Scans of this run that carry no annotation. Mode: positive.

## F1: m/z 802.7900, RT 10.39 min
ms2 <- data.frame(moz = c(158.9675, 167.0771, 200.9555, 216.9221, 226.8842, 226.9530, 260.9557, 270.9765, 294.9309, 352.8846, 362.9155, 443.3086),
  height = c(2017, 438, 1081, 413, 423, 10000, 413, 826, 921, 438, 1509, 443))

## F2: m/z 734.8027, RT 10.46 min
ms2 <- data.frame(moz = c(158.9704, 200.9585, 216.9239, 216.9466, 218.9050, 226.9527, 228.9560, 294.9423, 362.9170, 394.8644, 396.9643, 430.9120, 466.3675),
  height = c(3125, 1995, 534, 435, 435, 10000, 653, 850, 969, 451, 466, 596, 414))

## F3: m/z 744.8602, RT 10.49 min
ms2 <- data.frame(moz = c(135.0051, 158.9676, 161.1329, 162.0654, 176.0728, 181.0943, 200.9558, 201.9575, 210.0492, 216.9216, 226.9561, 269.9914, 270.9753, 271.9792, 306.8824, 336.9291, 338.9709, 407.1453, 678.6010, 741.6191),
  height = c(2468, 1689, 608, 903, 709, 529, 10000, 1753, 576, 615, 2710, 950, 3123, 654, 537, 2321, 787, 561, 1028, 545))

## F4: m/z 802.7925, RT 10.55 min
ms2 <- data.frame(moz = c(158.9684, 200.9499, 216.9254, 226.9528, 227.9514, 256.9601, 270.9725, 292.9026, 294.9381, 328.0114, 336.9236, 362.9259, 363.9292, 393.0293, 394.8893, 430.9168),
  height = c(2556, 2019, 881, 10000, 508, 594, 680, 551, 1625, 480, 558, 1667, 709, 480, 601, 1510))

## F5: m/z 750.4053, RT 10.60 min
ms2 <- data.frame(moz = c(135.0044, 136.0124, 158.9651, 200.9591, 216.9254, 226.9234, 226.9523, 243.9544, 270.9827, 271.9749, 276.8878, 286.9650, 294.9386, 342.8734, 430.9116, 616.5734, 694.3347, 709.2118, 709.2720, 709.3749, 710.3071, 710.3832, 711.3918, 712.3668),
  height = c(539, 502, 1333, 981, 2157, 757, 3101, 839, 1588, 974, 809, 794, 1116, 809, 764, 659, 517, 547, 974, 10000, 644, 4487, 2727, 2262))

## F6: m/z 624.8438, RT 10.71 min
ms2 <- data.frame(moz = c(158.9677, 200.9620, 216.9258, 226.9513, 393.9743, 413.9835, 415.9664, 455.9914, 477.9970, 540.0138, 558.0098, 621.9036, 622.0295, 623.0361),
  height = c(1970, 911, 2546, 3586, 581, 558, 755, 429, 719, 2375, 1309, 607, 10000, 1675))

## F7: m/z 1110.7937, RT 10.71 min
ms2 <- data.frame(moz = c(158.9612, 226.9202, 226.9552, 270.9890, 294.9339, 318.9409, 330.2561, 362.9263, 420.8814, 421.9066, 430.9171, 431.8665, 431.9226, 498.9047, 499.8233, 501.9957, 566.8965, 568.9351, 634.8677, 654.5182, 702.8739),
  height = c(748, 822, 10000, 651, 977, 594, 684, 5361, 740, 626, 7192, 602, 789, 2986, 553, 610, 2734, 797, 1383, 569, 1407))

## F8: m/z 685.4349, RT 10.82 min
ms2 <- data.frame(moz = c(156.9781, 158.9640, 200.9456, 216.9236, 218.9357, 226.9565, 237.2260, 312.0309, 317.2100, 430.9079, 443.2126, 619.4790, 619.5266, 685.4327),
  height = c(535, 1040, 709, 942, 535, 2366, 543, 520, 535, 791, 520, 580, 686, 10000))

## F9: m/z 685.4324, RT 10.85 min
ms2 <- data.frame(moz = c(158.9621, 175.0420, 216.9109, 216.9360, 226.9550, 233.0825, 243.9370, 245.0275, 276.9513, 343.9784, 344.1906, 348.9885, 619.5404, 669.4568, 685.4224),
  height = c(763, 673, 706, 796, 1969, 550, 607, 648, 779, 558, 599, 566, 648, 558, 10000))

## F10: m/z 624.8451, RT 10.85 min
ms2 <- data.frame(moz = c(125.9816, 158.9676, 200.9571, 216.9247, 218.9189, 226.9464, 287.9442, 354.8978, 354.9272, 393.9694, 415.9712, 477.9264, 477.9884, 540.0010, 540.9874, 557.9999, 622.0231, 623.0303, 623.3386),
  height = c(455, 1963, 427, 1455, 517, 1982, 559, 512, 484, 1309, 545, 649, 806, 1294, 441, 536, 10000, 2010, 465))

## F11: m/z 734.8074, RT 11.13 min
ms2 <- data.frame(moz = c(158.9688, 204.9558, 226.9153, 226.9550, 227.9534, 256.9656, 261.1434, 270.9643, 294.9259, 326.9445, 327.2293, 362.9098, 362.9364, 430.9183, 460.8792),
  height = c(2908, 438, 1337, 10000, 555, 683, 420, 613, 473, 642, 420, 467, 771, 607, 444))

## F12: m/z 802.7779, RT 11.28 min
ms2 <- data.frame(moz = c(158.9648, 192.9466, 226.9531, 294.9318, 326.0341, 362.9319, 392.9169, 393.8804, 404.2280, 430.8777, 434.7984, 515.3994, 600.9487),
  height = c(2081, 530, 10000, 939, 628, 704, 560, 666, 560, 1294, 583, 712, 560))

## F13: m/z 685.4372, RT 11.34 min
ms2 <- data.frame(moz = c(158.9644, 200.9566, 226.9554, 319.2244, 343.1475, 430.9281, 480.8723, 685.4304),
  height = c(860, 612, 1589, 509, 489, 537, 482, 10000))

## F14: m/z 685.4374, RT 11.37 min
ms2 <- data.frame(moz = c(158.9691, 182.9006, 226.9454, 290.9390, 343.2310, 344.2172, 647.0830, 683.3725, 685.4323),
  height = c(1748, 569, 1260, 553, 862, 618, 553, 602, 10000))

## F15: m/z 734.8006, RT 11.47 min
ms2 <- data.frame(moz = c(158.9704, 190.9403, 191.1599, 199.0604, 201.1612, 216.9321, 226.9518, 227.9579, 265.9476, 270.9901, 294.9317, 327.0342, 348.8408, 350.2671, 362.9292, 365.2199, 665.0668, 670.6050, 671.5622),
  height = c(3333, 583, 524, 575, 501, 575, 10000, 1542, 568, 501, 760, 575, 509, 524, 634, 509, 620, 4934, 546))

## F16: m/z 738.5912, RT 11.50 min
ms2 <- data.frame(moz = c(226.9547, 228.9554, 271.9926, 301.0107, 327.2337, 329.0921, 330.9052, 362.9282, 470.9903, 670.4283, 670.6148, 671.6110, 672.6139, 735.5615),
  height = c(4780, 900, 669, 573, 900, 506, 535, 654, 528, 1160, 10000, 4966, 1696, 520))

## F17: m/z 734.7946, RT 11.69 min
ms2 <- data.frame(moz = c(158.9333, 158.9670, 163.0084, 200.9543, 226.9520, 227.9559, 256.9667, 294.9482, 362.9321, 663.5988, 670.5977),
  height = c(774, 3564, 640, 886, 10000, 521, 625, 1101, 1488, 513, 1131))

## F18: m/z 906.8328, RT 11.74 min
ms2 <- data.frame(moz = c(158.9666, 226.9527, 294.9356, 362.9230, 430.9144, 498.9052),
  height = c(1390, 10000, 1373, 3826, 3113, 787))

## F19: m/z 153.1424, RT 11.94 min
ms2 <- data.frame(moz = c(96.0880, 98.0879, 108.0880, 125.1089, 153.1422),
  height = c(850, 1030, 470, 547, 10000))

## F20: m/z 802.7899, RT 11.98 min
ms2 <- data.frame(moz = c(149.0569, 158.9682, 159.9696, 226.9045, 226.9535, 227.9518, 243.9360, 256.9581, 323.0135, 326.9177, 362.9212, 364.9321, 397.9381, 430.9251, 460.9933, 670.6126),
  height = c(411, 3616, 457, 1035, 10000, 555, 613, 665, 515, 480, 844, 439, 445, 931, 405, 908))

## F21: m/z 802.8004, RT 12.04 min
ms2 <- data.frame(moz = c(158.9694, 200.9426, 226.9548, 227.9529, 229.0342, 243.9279, 256.9041, 258.9616, 269.0042, 270.9799, 294.9386, 324.9004, 326.2150, 329.2288, 362.9221, 363.9128, 390.9708, 430.9168, 434.3919, 437.1544, 447.9062, 491.9174, 498.8613, 498.9056, 566.8992),
  height = c(2050, 878, 10000, 625, 541, 433, 559, 469, 727, 691, 1106, 457, 475, 421, 595, 427, 415, 655, 517, 421, 529, 403, 601, 469, 637))

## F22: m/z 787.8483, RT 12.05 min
ms2 <- data.frame(moz = c(158.9678, 162.0479, 176.0594, 184.0810, 200.9559, 226.9555, 243.9390, 294.9343, 310.9293, 310.9861, 328.2272, 362.9254, 430.9202, 431.9245, 447.8957, 455.3874),
  height = c(1490, 673, 770, 583, 1370, 10000, 2803, 673, 575, 681, 543, 1312, 851, 818, 713, 583))

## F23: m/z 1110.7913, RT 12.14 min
ms2 <- data.frame(moz = c(158.9677, 200.9555, 226.9527, 227.9565, 242.0184, 243.9263, 256.9620, 287.9028, 294.9356, 362.8661, 362.9284, 430.7990, 430.9135, 431.8979, 447.8824, 449.9058, 469.8470, 472.8824, 498.9050, 499.9048, 515.0746, 566.8899, 568.9309, 634.8031, 634.8596, 668.9925, 680.9579, 691.8593, 702.8339, 702.8809, 716.7823, 770.8469, 819.6933),
  height = c(1175, 540, 10000, 582, 429, 640, 435, 470, 834, 476, 4026, 517, 4741, 834, 535, 429, 423, 482, 3242, 558, 417, 1322, 582, 405, 969, 476, 435, 576, 752, 793, 476, 875, 576))

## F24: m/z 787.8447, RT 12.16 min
ms2 <- data.frame(moz = c(107.9749, 158.9687, 174.9620, 184.0771, 200.9421, 200.9610, 226.9530, 243.9006, 243.9425, 260.9291, 291.9024, 294.9382, 312.9666, 362.9283, 378.9199, 379.9235, 447.9026, 514.8969),
  height = c(775, 2693, 414, 744, 409, 665, 10000, 922, 3484, 403, 409, 1644, 555, 1294, 634, 1163, 859, 629))

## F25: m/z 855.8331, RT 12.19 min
ms2 <- data.frame(moz = c(135.0100, 158.9251, 158.9674, 184.0785, 200.9553, 226.9521, 227.9623, 242.9483, 243.9430, 256.9457, 275.0993, 294.9454, 310.9319, 359.8828, 362.8877, 362.9312, 378.9011, 378.9331, 379.8976, 393.0185, 430.8951, 446.9084, 447.9036, 515.8910, 593.8017),
  height = c(415, 421, 2379, 628, 622, 10000, 559, 478, 2966, 490, 409, 1515, 898, 576, 1008, 1613, 697, 605, 1417, 415, 991, 570, 1227, 1025, 438))

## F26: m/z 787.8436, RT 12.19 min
ms2 <- data.frame(moz = c(158.9640, 159.9733, 168.0242, 174.9494, 175.9594, 184.0760, 200.9559, 226.9556, 227.9640, 243.9446, 268.9302, 289.9056, 294.9446, 310.9367, 311.8341, 311.9202, 362.9301, 378.9150, 379.8997, 394.8731, 421.8757, 447.9030, 462.8964, 514.8909, 540.4580, 560.2715, 603.5453),
  height = c(2083, 431, 419, 407, 773, 2725, 1398, 10000, 737, 1422, 561, 578, 932, 561, 419, 590, 1853, 803, 732, 501, 490, 814, 407, 684, 401, 448, 425))

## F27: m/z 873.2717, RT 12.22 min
ms2 <- data.frame(moz = c(158.9656, 200.9557, 216.9130, 226.9536, 294.9391, 326.8957, 336.9271, 362.9255, 430.9002, 430.9216, 472.9142, 498.9105, 499.8978, 566.8795, 634.8383, 702.8615, 770.8583),
  height = c(1566, 1276, 484, 10000, 890, 528, 754, 2236, 2043, 2791, 460, 1164, 446, 721, 531, 809, 534))

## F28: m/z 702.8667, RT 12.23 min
ms2 <- data.frame(moz = c(158.9687, 226.9539, 294.9401, 362.9299, 430.9099),
  height = c(2181, 10000, 457, 1002, 512))

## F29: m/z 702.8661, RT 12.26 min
ms2 <- data.frame(moz = c(158.9685, 184.0753, 226.9532, 227.9539, 294.9390, 362.9268, 430.9106),
  height = c(1863, 403, 10000, 414, 405, 1061, 530))

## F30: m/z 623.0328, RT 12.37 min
ms2 <- data.frame(moz = c(99.9983, 168.0091, 204.9782, 206.9683, 208.9643, 248.9793, 267.9214, 274.9276, 287.9503, 289.9433, 290.9284, 291.9412, 309.9455, 329.9565, 331.9518, 333.9519, 349.9446, 349.9800, 351.9612, 353.9546, 393.9704, 413.9737, 415.9689, 416.9534, 455.9872, 457.9836, 475.9940, 477.9891, 494.0040, 539.9030, 540.0070, 541.0134, 557.9319, 558.0157, 559.0056, 623.0313),
  height = c(565, 451, 574, 411, 354, 365, 354, 379, 556, 1292, 758, 828, 632, 512, 940, 574, 400, 423, 1421, 483, 2014, 1377, 1528, 517, 2218, 834, 3200, 3886, 354, 568, 8444, 1590, 435, 2857, 501, 10000))

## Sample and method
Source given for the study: animalia
Acquired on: maXis
Preparation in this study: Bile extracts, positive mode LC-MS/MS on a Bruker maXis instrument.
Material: bile
Method: positive mode LC-MS/MS, maXis
Data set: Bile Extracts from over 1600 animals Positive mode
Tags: Bile Acids, Animals, Bile Salts
